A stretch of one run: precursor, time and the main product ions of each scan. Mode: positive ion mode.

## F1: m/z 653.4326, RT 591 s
mz,intensity
113.0574,2
117.0893,3
123.0400,8
123.0784,2
137.0556,5
157.1196,3
163.0700,2
165.0878,2
179.0660,2
181.0808,6
193.0813,4
195.0981,3
197.0758,5
209.0741,3
223.0922,3
235.1288,2
237.1060,4
251.1203,3
253.1024,2
255.1165,4
281.1333,2
293.1672,3
295.1459,4
313.1579,3
323.1411,3
329.1506,6
337.1563,2
345.1435,3
349.1547,3
349.1933,2
351.1729,2
389.2437,4
447.2844,3
505.3200,2
651.3195,4
653.4271,100

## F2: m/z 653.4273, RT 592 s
mz,intensity
123.0394,11
123.1162,2
137.0555,4
179.0654,2
179.1025,3
181.0797,5
191.0665,2
193.0794,5
197.0754,4
209.0756,6
211.0906,3
221.1101,2
223.0904,4
235.1260,3
237.1055,6
251.1205,3
253.1008,3
253.1342,2
255.1154,2
267.1168,3
269.1314,2
285.1295,3
293.1311,2
295.1469,4
309.1675,2
311.1403,3
313.1616,2
325.1554,2
329.1530,6
335.1801,2
341.1536,3
345.1448,3
355.1681,2
505.3307,2
621.4066,2
653.4282,100

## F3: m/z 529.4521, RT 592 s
mz,intensity
121.0625,3
123.0400,12
123.0797,2
137.0545,6
139.0722,2
141.0907,2
163.0699,4
165.0471,2
165.0892,2
179.0675,2
181.0813,7
183.0625,2
193.0805,4
195.0970,7
197.0751,9
207.0924,2
209.0751,5
211.0901,4
221.1120,3
223.0905,3
235.1255,3
237.1049,6
255.1141,7
265.1032,2
265.1354,2
267.1148,5
269.1320,3
271.1120,4
279.1526,2
283.1092,3
311.1411,2
323.1458,3
329.1520,2
527.3858,5
527.4357,18
529.4507,100

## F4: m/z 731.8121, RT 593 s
mz,intensity
117.0898,2
123.0401,8
123.0770,2
133.0830,3
137.0552,4
179.1028,2
181.0817,4
183.0610,3
193.0806,2
195.0973,4
197.0750,3
199.0903,2
209.0764,4
211.0894,2
235.1274,2
237.1049,3
253.0993,2
255.1161,5
267.1156,2
269.1319,2
271.1069,2
295.1444,2
311.1442,2
329.1533,3
351.1718,3
367.1635,2
369.1785,2
385.1808,2
387.1936,2
415.1895,2
425.2449,2
433.2800,2
563.3574,2
729.3437,2
729.5673,3
731.8094,100

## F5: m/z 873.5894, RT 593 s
mz,intensity
123.0394,3
133.0849,1
137.0541,1
157.1009,1
157.1193,1
163.0702,1
181.0819,1
186.1207,1
193.0817,1
195.0971,1
197.0752,2
209.0749,2
233.1692,1
235.1277,1
237.1035,1
239.0853,1
253.0985,1
255.1149,1
267.1138,1
311.1425,1
329.1512,1
389.2462,1
403.1943,1
447.2844,2
459.2102,1
505.3258,2
506.3242,1
563.3709,1
621.4102,2
679.4415,2
737.4863,1
824.5355,1
871.4228,1
871.4769,1
871.5833,1
873.5886,100

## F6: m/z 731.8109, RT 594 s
mz,intensity
117.0890,3
123.0394,7
133.0838,2
137.0553,5
177.0850,2
177.1097,2
179.0646,2
181.0799,5
193.0834,2
195.0954,2
197.0765,6
207.0983,2
209.0775,3
211.0910,3
221.1121,2
223.0899,3
235.1265,2
251.1198,3
253.1008,3
255.1174,3
267.1175,2
271.1135,2
295.1466,2
329.1507,4
341.1519,2
369.1790,3
387.1918,3
389.2463,2
397.1832,2
415.1890,2
447.2686,2
505.3152,2
679.4458,2
729.3576,2
729.5409,3
731.8093,100

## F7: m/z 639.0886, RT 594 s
mz,intensity
123.0395,12
137.0554,3
177.0844,2
179.0650,3
179.1015,2
181.0798,4
183.0612,2
193.0805,3
195.0966,5
197.0758,8
207.0967,2
209.0760,4
211.0901,4
221.1088,2
237.1065,4
251.1194,3
253.0999,3
255.1162,6
267.1156,3
279.1154,2
283.1104,3
295.1504,3
297.1241,2
311.1409,3
323.1445,3
325.1567,2
329.1533,6
330.1583,3
335.1818,3
337.1562,3
341.1553,3
345.1482,3
351.1763,3
505.3261,2
637.2923,3
639.0848,100

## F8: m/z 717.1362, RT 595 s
mz,intensity
89.0584,2
117.0893,2
123.0391,7
133.0841,2
137.0569,5
177.1072,2
179.1025,2
181.0812,4
183.0611,2
193.0788,3
195.0965,3
197.0739,3
209.0741,2
221.1125,2
223.0909,2
237.1080,2
255.1147,2
267.1151,2
271.1144,2
311.1406,2
329.1513,3
341.1535,2
345.1478,2
367.1679,2
387.1901,3
399.1916,2
401.1723,2
401.2076,2
403.1837,2
669.3948,2
670.4070,2
702.3911,2
715.3265,2
715.4521,2
715.5369,4
717.1343,100

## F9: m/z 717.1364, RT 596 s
mz,intensity
115.0741,2
117.0892,2
123.0395,6
133.0840,2
137.0556,3
175.1293,2
181.0806,4
193.0809,2
195.0960,3
197.0748,5
209.0752,3
211.0911,3
223.0889,2
237.1079,3
253.1360,3
255.1152,3
269.1247,2
271.1134,2
311.1436,2
329.1532,3
369.1834,2
385.1750,2
389.2374,2
399.1963,3
403.1873,2
413.1708,2
415.1898,2
669.3917,5
670.4032,6
671.4018,2
702.3937,4
703.4012,3
713.6108,2
715.3348,2
715.5701,4
717.1337,100

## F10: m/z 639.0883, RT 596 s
mz,intensity
109.0985,3
121.0600,3
123.0397,15
123.0785,4
137.0551,6
163.0667,3
165.0860,3
181.0807,7
183.0611,3
193.0831,3
195.0967,5
197.0747,8
209.0746,9
211.0903,4
221.1119,6
235.1269,3
237.1047,7
239.0863,3
251.0840,5
251.1182,4
253.0996,4
255.1175,4
271.1146,4
279.1208,3
281.1305,3
295.1459,5
313.1579,4
323.1417,4
329.1521,7
337.1560,3
341.1505,4
369.1850,4
381.1777,4
385.1772,3
637.3221,4
639.0858,100

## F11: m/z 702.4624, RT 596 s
mz,intensity
89.0584,2
123.0395,8
137.0548,5
153.0499,2
179.0639,3
181.0801,5
183.0599,3
193.0805,3
195.0949,4
197.0752,4
209.0754,3
211.0897,4
221.1123,3
223.0911,2
237.1066,4
251.1223,2
253.1007,3
255.1171,5
271.1123,3
295.1461,3
311.1443,2
313.1571,2
329.1511,5
341.1508,3
343.1663,3
369.1820,3
381.1798,2
387.1957,3
397.1771,2
403.1873,2
698.9750,3
699.3411,2
699.4884,2
699.5429,3
700.5377,2
702.4581,100

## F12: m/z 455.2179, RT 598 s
mz,intensity
97.0645,16
113.0573,15
121.0599,24
121.1004,16
123.0403,100
123.0775,16
123.1138,16
137.0552,44
139.0725,23
165.0491,18
177.0863,19
179.0660,42
181.0807,26
183.0609,15
187.0332,13
191.0648,15
193.0804,43
195.0941,28
197.0755,45
209.0765,52
211.0889,12
223.0912,27
235.1275,18
237.1054,28
239.0871,14
249.1062,14
251.1212,32
255.1172,25
267.1154,40
295.1386,18
309.1637,12
325.1553,20
327.1368,13
453.1983,19
453.2379,19
455.2216,18

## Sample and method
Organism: Mus musculus
Instrument: maXis
Study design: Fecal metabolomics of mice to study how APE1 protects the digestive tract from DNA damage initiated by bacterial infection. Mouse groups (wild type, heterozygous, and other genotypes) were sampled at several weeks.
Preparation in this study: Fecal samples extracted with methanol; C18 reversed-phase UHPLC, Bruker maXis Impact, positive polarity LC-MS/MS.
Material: feces
Extract: methanol
Method: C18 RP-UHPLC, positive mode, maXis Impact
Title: SEED Mouse Fecal
